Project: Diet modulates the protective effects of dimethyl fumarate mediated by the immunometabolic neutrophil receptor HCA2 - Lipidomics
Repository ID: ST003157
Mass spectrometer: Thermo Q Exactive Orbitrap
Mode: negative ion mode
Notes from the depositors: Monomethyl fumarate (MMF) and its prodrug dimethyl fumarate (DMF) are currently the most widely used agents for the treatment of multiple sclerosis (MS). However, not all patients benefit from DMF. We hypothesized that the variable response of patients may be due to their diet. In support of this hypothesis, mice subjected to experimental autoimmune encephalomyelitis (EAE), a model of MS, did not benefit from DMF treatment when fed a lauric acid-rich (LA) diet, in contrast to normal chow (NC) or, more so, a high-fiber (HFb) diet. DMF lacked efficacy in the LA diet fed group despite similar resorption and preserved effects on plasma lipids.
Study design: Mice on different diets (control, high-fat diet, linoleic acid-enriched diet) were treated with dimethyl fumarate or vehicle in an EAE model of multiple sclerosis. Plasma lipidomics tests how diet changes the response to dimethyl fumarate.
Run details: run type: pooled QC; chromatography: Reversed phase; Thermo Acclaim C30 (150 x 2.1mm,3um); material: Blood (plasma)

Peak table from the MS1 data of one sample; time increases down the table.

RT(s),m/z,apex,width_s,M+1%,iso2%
1170,602.9153,4.9e5,76,-,-
1170,452.9236,3.6e5,86,10,-
1170,738.8918,3.3e5,105,13,5
1170,646.8586,3.2e5,61,10,28
1170,578.8706,3.2e5,63,10,32
1170,510.8824,2.4e5,64,-,-
1170,850.8229,1.5e5,100,-,-
1170,630.8881,1.1e5,76,-,-
1170,592.8865,1.1e5,75,-,-
1170,1064.8153,1.1e5,106,-,-
1170,864.8383,9.3e4,75,-,-
1170,684.9184,7.9e4,75,-,-
1170,1000.8139,6.6e4,105,23,-
1170,636.8305,6.0e4,59,-,-
1170,1054.7860,5.5e4,114,-,-
1170,902.8410,5.5e4,98,31,-
1170,780.8789,5.4e4,68,-,-
1170,564.9378,4.4e4,63,-,-
1170,694.8653,4.2e4,77,-,-
1170,916.8567,4.1e4,84,-,-
1170,644.9040,4.1e4,77,-,-
1170,984.8457,4.1e4,55,-,-
1170,527.8727,4.0e4,55,-,-
1170,570.8386,3.9e4,58,-,-
1170,973.0532,3.8e4,42,-,-
1170,632.9268,3.7e4,110,-,-
1170,1136.7897,3.6e4,84,-,-
1170,604.8731,3.4e4,75,-,-
1173,792.8638,4.6e5,103,-,-
1173,670.9033,4.0e5,75,13,4
1173,860.8518,3.4e5,98,17,-
1173,806.8795,2.5e5,102,17,-
1173,714.8467,2.5e5,77,12,32
1173,928.8400,2.5e5,98,-,-
1173,874.8676,2.2e5,98,17,-
1173,782.8351,2.0e5,118,-,-
1173,316.9481,1.8e5,62,-,-
1173,384.9359,1.7e5,62,-,-
1173,996.8276,1.6e5,98,19,9
1173,942.8555,1.6e5,98,18,-
1173,660.8742,1.2e5,59,12,29
1173,605.8904,1.2e5,81,-,-
1173,537.9018,1.2e5,62,-,-
1173,728.8623,1.2e5,75,13,33
1173,796.8507,1.1e5,116,13,-
1173,698.8757,1.0e5,71,20,-
1173,673.8783,9.8e4,76,-,-
1173,986.7990,9.6e4,112,25,-
1173,766.8632,9.4e4,55,-,-
1173,752.9059,9.1e4,56,-,-
1173,820.8948,8.2e4,69,-,-
1173,741.8662,8.1e4,70,-,-
1173,888.8826,6.3e4,65,24,-
1173,769.0903,6.2e4,63,-,-
1173,1132.8034,6.2e4,115,-,-
1173,809.8543,5.9e4,102,-,-
1173,762.8525,5.8e4,53,-,-
1173,712.8911,5.5e4,53,-,-
1173,619.9057,5.3e4,73,-,-
1173,568.8416,5.2e4,59,-,-
1173,877.8422,5.2e4,83,-,-
1173,1146.8182,5.0e4,70,-,-
1173,595.8614,4.7e4,56,-,-
1173,626.8762,4.7e4,59,-,-
1173,687.8935,4.5e4,58,-,-
1173,848.8679,4.5e4,107,-,-
1173,970.8287,4.4e4,82,40,-
1173,898.8313,4.1e4,88,-,-
1173,772.8068,4.1e4,67,-,-
1173,594.8829,4.0e4,59,-,-
1173,1200.7908,4.0e4,81,-,-
1173,663.8506,3.7e4,126,-,-
1173,551.9177,3.7e4,63,-,-
1173,680.8581,3.7e4,68,-,-
1173,824.8224,3.5e4,36,-,-
1173,908.7841,3.5e4,82,-,-
1175,956.8717,5.4e4,101,-,-
1178,562.9000,5.8e4,62,-,-
1178,837.0796,5.2e4,145,35,-
1178,352.8543,4.8e4,13,-,-
1180,1044.8414,5.9e4,40,71,-
1180,905.0674,4.4e4,98,29,-
1183,918.8111,1.2e5,102,-,-
1183,1078.8313,7.3e4,105,-,-
1186,793.8686,6.1e4,115,-,-
1186,1024.8599,4.2e4,104,-,-
1186,798.8495,3.5e4,104,-,-
1189,686.4267,3.3e5,11,43,13
1189,676.3979,3.2e5,35,44,37
1189,714.4582,1.9e5,27,42,-
1189,658.3956,1.4e5,19,49,-
1189,648.3665,1.3e5,19,50,42
1189,742.4898,1.1e5,35,45,-
1189,705.4325,9.6e4,35,-,-
1189,700.4789,8.1e4,35,45,-
1189,706.4271,7.8e4,19,39,-
1189,700.4438,7.6e4,27,48,-
1189,760.4921,7.2e4,19,-,-
1189,770.5213,6.9e4,11,54,-
1189,733.4638,5.5e4,19,-,-
1189,728.4745,4.9e4,19,-,-
1189,696.3975,4.5e4,35,39,-
1189,728.5103,4.1e4,33,-,-
1189,638.3377,4.1e4,40,-,-
1189,690.4143,4.0e4,33,-,-
1189,672.4126,3.6e4,17,-,-
1191,533.5313,7.5e4,11,-,-
1191,603.9186,5.6e4,80,-,-
1194,874.7923,4.4e4,9,-,-
1194,398.9514,4.2e4,81,-,-
1197,976.8396,4.3e4,11,-,-
1197,1161.8861,4.1e4,22,52,-
1200,1066.8894,1.1e5,11,79,-
1200,1118.9209,5.4e4,11,-,-
1200,598.8555,4.7e4,107,-,-
1200,535.9301,3.9e4,83,-,-
1202,666.8435,4.9e4,101,-,-
1205,704.4293,1.8e5,35,-,-
1205,732.4605,1.1e5,35,-,-
1205,666.3691,1.0e5,38,50,68
1205,694.4003,5.9e4,38,-,-
1205,690.4493,4.9e4,16,-,-
1205,722.4319,4.1e4,35,-,-
1205,1187.8963,3.9e4,22,68,-
1205,734.4601,3.6e4,35,-,-
1205,761.4948,3.5e4,16,-,-
1208,1119.9088,1.3e5,25,67,28
1208,1068.8847,3.7e4,22,-,-
1210,466.9390,1.6e5,86,-,-
1210,1094.8982,5.9e4,30,-,-
1213,1002.8524,8.4e4,11,66,-
1216,1080.9042,5.0e4,11,74,-
1222,1390.0520,6.5e4,14,80,37
1224,978.8511,3.3e5,16,73,-
1224,593.5889,4.4e4,68,45,-
1227,952.8361,1.7e5,13,75,-
1227,378.1537,1.1e5,100,40,-
1230,954.8503,1.7e5,14,59,-
1230,876.8005,5.7e4,14,68,-
1232,724.8738,5.2e5,16,10,-
1232,534.9271,3.6e5,100,-,-
1232,792.8612,3.2e5,16,14,6
1232,670.9019,3.1e5,16,15,-
1232,928.8364,2.7e5,16,32,-
1232,738.8895,2.7e5,16,13,-
1232,646.8574,2.6e5,16,-,-
1232,860.8490,2.1e5,16,17,-
1232,714.8449,2.1e5,16,-,-
1232,806.8767,1.8e5,16,14,-
1232,782.8323,1.5e5,16,-,-
1232,874.8649,1.3e5,16,16,-
1232,605.8890,1.1e5,16,16,-
1232,942.8517,1.1e5,38,-,-
1232,537.9009,1.1e5,16,-,-
1232,728.8604,1.0e5,16,-,-
1232,565.1267,9.6e4,84,25,-
1232,918.8077,9.5e4,16,28,-
1232,660.8730,9.5e4,16,-,-
1232,850.8203,9.4e4,16,-,-
1232,616.9296,9.0e4,19,-,-
1232,524.8973,8.4e4,16,-,-
1232,633.1147,8.2e4,84,27,-
1232,630.8867,8.1e4,16,-,-
1232,648.8549,7.9e4,16,-,-
1232,796.8481,7.9e4,16,-,-
1232,512.8786,7.9e4,19,-,-
1232,673.8764,7.8e4,16,-,-
1232,701.1016,7.2e4,19,-,-
1232,698.8739,7.1e4,16,-,-
1232,864.8362,7.0e4,16,-,-
1232,548.9420,6.7e4,19,-,-
1232,716.8425,6.6e4,16,-,-
1232,568.8407,6.5e4,16,-,-
1232,932.8225,6.4e4,16,-,-
1232,741.8644,5.9e4,14,-,-
1232,769.0891,5.9e4,16,35,-
1232,442.8941,5.8e4,19,-,-
1232,837.0768,5.5e4,16,37,-
1232,752.9043,5.4e4,16,-,-
1232,766.8617,5.1e4,16,-,-
1232,636.8297,4.8e4,16,-,-
1232,820.8922,4.8e4,16,-,-
1232,619.9045,4.8e4,16,-,-
1232,784.8307,4.8e4,16,-,-
1232,1427.9960,4.7e4,19,69,-
1232,970.8265,4.3e4,16,65,-
1232,551.9167,4.3e4,16,-,-
1232,888.8808,4.3e4,16,-,-
1232,469.9131,4.0e4,16,-,-
1232,780.8770,4.0e4,14,-,-
1232,945.8272,4.0e4,14,-,-
1232,704.8177,3.8e4,16,-,-
1232,834.8506,3.8e4,14,-,-
1232,712.8898,3.8e4,16,-,-
1232,990.8532,3.8e4,8,-,-
1232,644.9025,3.7e4,16,-,-
1232,632.9249,3.6e4,14,-,-
1232,595.8604,3.6e4,14,-,-
1232,500.8526,3.6e4,16,-,-
1232,687.8919,3.5e4,16,-,-
1232,905.0647,3.5e4,14,-,-
1235,1121.9224,3.5e5,24,64,25
1235,1189.9093,1.0e5,22,76,-
1235,561.5621,5.7e4,11,-,-
1235,1257.8953,5.4e4,19,72,-
1235,1325.8837,4.2e4,17,90,36
1235,522.9150,3.9e4,22,-,-
1235,519.1499,3.8e4,111,28,-
1235,878.8147,3.7e4,11,54,-
1235,1393.8706,3.5e4,17,91,45
1238,429.1510,8.7e4,113,-,-
1238,1163.8934,7.5e4,19,62,25
1238,1231.8805,4.1e4,27,76,-
1238,948.8626,3.7e4,19,72,-
1241,1095.9079,2.4e5,27,74,-
1241,966.8512,1.2e5,16,75,-
1241,428.0694,5.1e4,27,-,-
1241,1069.8901,4.3e4,16,70,-
1244,293.1759,1.7e5,101,20,-
1244,1053.8863,1.4e5,11,68,27
1244,901.7511,9.2e4,11,-,-
1244,927.7670,7.0e4,11,-,-
1246,1004.8660,8.5e4,11,72,-
1246,943.8550,4.0e4,19,-,-
1249,930.8510,2.0e5,16,63,-
1249,325.1848,1.8e5,362,-,-
1249,438.0983,6.5e4,27,-,-
1249,352.8536,5.2e4,19,-,-
1249,420.8412,4.9e4,19,-,-
1249,366.8690,4.6e4,19,-,-
1249,393.1720,4.0e4,87,23,-
1249,409.3114,3.7e4,104,-,-
1251,980.8670,5.0e5,13,65,24
1251,339.2005,1.1e5,390,-,-
1251,904.8355,1.0e5,13,68,-
1254,656.8864,6.5e5,11,12,5
1254,602.9141,4.3e5,14,11,4
1254,670.9020,3.0e5,14,11,-
1254,578.8695,2.5e5,14,10,34
1254,510.8816,2.2e5,14,-,-
1254,646.8575,2.2e5,14,10,32
1254,738.8895,2.1e5,14,12,-
1254,384.9354,1.3e5,16,-,-
1254,497.1390,1.1e5,113,-,-
1254,782.8322,1.1e5,14,15,36
1254,592.8852,9.1e4,14,-,-
1254,537.9008,9.0e4,11,-,-
1254,850.8208,7.7e4,14,-,-
1254,630.8868,7.6e4,14,-,-
1254,616.9296,7.6e4,13,-,-
1254,701.1019,7.5e4,11,24,-
1254,728.8603,7.4e4,14,-,-
1254,512.8786,6.7e4,16,-,-
1254,684.9172,6.6e4,11,-,-
1254,524.8975,6.6e4,14,-,-
1254,970.8350,6.1e4,11,53,39
1254,673.8766,6.1e4,19,-,-
1254,769.0893,5.4e4,11,-,-
1254,442.8942,5.4e4,16,-,-
1254,351.1347,4.9e4,105,18,-
1254,621.6199,4.0e4,84,58,-
1254,636.8295,4.0e4,14,-,-
1254,741.8643,3.9e4,11,-,-
1254,1456.0251,3.5e4,24,119,-
1257,724.8739,4.4e5,14,13,4
1257,956.8667,3.0e5,19,61,-
1257,792.8614,2.9e5,14,12,-
1257,806.8771,1.7e5,14,-,-
1257,714.8451,1.7e5,14,-,-
1257,860.8493,1.6e5,14,-,-
1257,874.8649,1.1e5,14,-,-
1257,605.8890,1.1e5,11,-,-
1257,660.8732,9.6e4,14,-,-
1257,996.8238,7.7e4,16,-,-
1257,1109.9223,7.3e4,21,67,-
1257,1010.8397,6.9e4,14,-,-
1257,698.8743,6.6e4,14,-,-
1257,918.8080,6.5e4,14,-,-
1257,946.8370,6.5e4,11,56,33
1257,796.8483,6.3e4,14,-,-
1257,766.8618,5.8e4,14,-,-
1257,752.9048,5.8e4,14,-,-
1257,716.8425,5.6e4,14,-,-
1257,864.8360,5.4e4,14,-,-
1257,562.8988,5.2e4,14,-,-
1257,568.8407,5.1e4,14,-,-
1257,837.0767,5.1e4,16,-,-
1257,986.7955,5.0e4,14,-,-
1257,820.8920,4.9e4,16,-,-
1257,1006.8784,4.3e4,21,62,-
1257,500.8528,4.2e4,14,-,-
1257,888.8812,4.0e4,14,-,-
1257,834.8494,3.7e4,11,-,-
1257,535.9293,3.7e4,16,-,-
1257,1000.8108,3.6e4,14,-,-
1257,950.8789,3.5e4,13,64,-
1257,920.8155,3.5e4,16,48,-
1257,1132.7983,3.5e4,16,-,-
1257,704.8184,3.5e4,14,-,-
1257,644.9023,3.5e4,11,-,-
1259,918.8507,8.7e4,16,-,-
1259,944.8652,6.1e4,16,69,-
1262,759.7241,6.1e4,10,59,-
1265,929.7830,5.4e4,10,57,-
1265,589.5932,4.5e4,10,-,-
1267,1123.9369,2.8e5,27,71,29
1267,1191.9239,6.2e4,16,77,27
1267,1418.1015,5.6e4,16,102,53
1270,932.8663,2.5e5,16,63,28
1270,958.8815,2.1e5,19,63,-
1273,1097.9208,7.6e4,24,67,23
1278,946.8820,6.7e4,14,71,-
1278,649.6512,5.7e4,49,43,9
1278,297.1532,3.7e4,223,18,-
1278,663.6670,3.5e4,65,47,12
1281,311.1692,1.1e5,326,18,-
1284,602.9143,2.1e5,11,-,-
1284,656.8864,2.0e5,11,-,-
1284,724.8740,1.3e5,11,-,-
1284,578.8697,1.0e5,11,-,-
1284,510.8818,1.0e5,11,-,-
1284,670.9020,9.6e4,11,-,-
1284,378.1536,7.7e4,11,-,-
1284,792.8616,7.4e4,11,-,-
1284,738.8896,7.0e4,11,-,-
1284,646.8576,6.8e4,11,-,-
1284,497.1389,6.8e4,14,-,-
1284,429.1508,6.6e4,14,-,-
1284,565.1263,5.4e4,11,-,-
1284,589.9017,4.7e4,11,-,-
1284,860.8499,4.5e4,11,-,-
1284,351.1346,4.0e4,14,-,-
1284,787.7556,3.8e4,11,-,-
1284,874.8653,3.6e4,11,-,-
1286,1486.1641,1.8e5,14,100,57
1286,960.8945,9.2e4,30,74,-
1292,1465.9686,5.2e4,75,33,-
1292,1565.9613,4.2e4,46,36,-
1298,677.6827,5.0e4,55,50,-
1300,1554.2283,9.8e4,17,105,64
1300,326.1881,3.7e4,216,-,-
1303,724.8745,6.0e5,12,11,-
1303,602.9148,4.3e5,12,12,-
1303,670.9027,3.6e5,12,-,-
1303,578.8701,3.4e5,12,9,31
1303,646.8582,3.2e5,12,-,-
1303,534.9268,3.1e5,12,9,-
1303,738.8902,3.0e5,12,-,-
1303,714.8458,2.9e5,12,-,-
1303,510.8821,2.6e5,12,-,-
1303,728.8614,1.3e5,12,-,-
1303,316.9479,1.3e5,12,-,-
1303,660.8737,1.2e5,12,-,-
1303,592.8859,1.2e5,12,-,-
1303,384.9357,1.2e5,12,-,-
1303,648.8557,1.0e5,12,-,-
1303,537.9013,9.6e4,17,-,-
1303,315.0420,9.4e4,53,13,-
1303,565.1266,9.4e4,12,28,-
1303,497.1392,8.8e4,14,25,-
1303,524.8979,8.4e4,12,-,-
1303,698.8748,8.2e4,12,-,-
1303,630.8873,8.2e4,12,-,-
1303,512.8792,8.1e4,12,-,-
1303,701.1024,8.0e4,12,-,-
1303,616.9304,8.0e4,12,-,-
1303,378.1538,7.8e4,14,-,-
1303,633.1147,7.2e4,12,-,-
1303,568.8413,7.0e4,12,-,-
1303,429.1512,6.8e4,14,-,-
1303,769.0900,6.8e4,17,-,-
1303,636.8297,6.6e4,17,-,-
1303,704.8180,6.6e4,17,-,-
1303,684.9180,6.5e4,12,-,-
1303,766.8629,6.0e4,12,-,-
1303,442.8946,5.6e4,12,-,-
1303,888.8821,4.9e4,12,-,-
1303,1078.8288,4.9e4,12,-,-
1303,548.9426,4.9e4,12,-,-
1303,1000.8119,4.5e4,12,-,-
1303,570.8381,4.4e4,12,-,-
1303,500.8533,4.2e4,15,-,-
1303,1054.7842,4.2e4,12,-,-
1303,379.1568,4.0e4,14,-,-
1303,562.8993,4.0e4,17,-,-
1303,594.8828,4.0e4,12,-,-
1303,351.1349,3.8e4,14,-,-
1306,792.8621,4.1e5,12,12,-
1306,860.8502,2.7e5,9,17,9
1306,806.8778,2.3e5,12,-,-
1306,782.8332,2.1e5,9,-,-
1306,928.8382,1.9e5,9,12,-
1306,874.8658,1.8e5,9,-,-
1306,850.8208,1.3e5,9,-,-
1306,605.8895,1.3e5,15,-,-
1306,942.8533,1.2e5,9,-,-
1306,796.8488,1.1e5,12,-,-
1306,996.8258,1.1e5,12,-,-
1306,716.8429,1.1e5,15,-,-
1306,864.8367,1.0e5,9,-,-
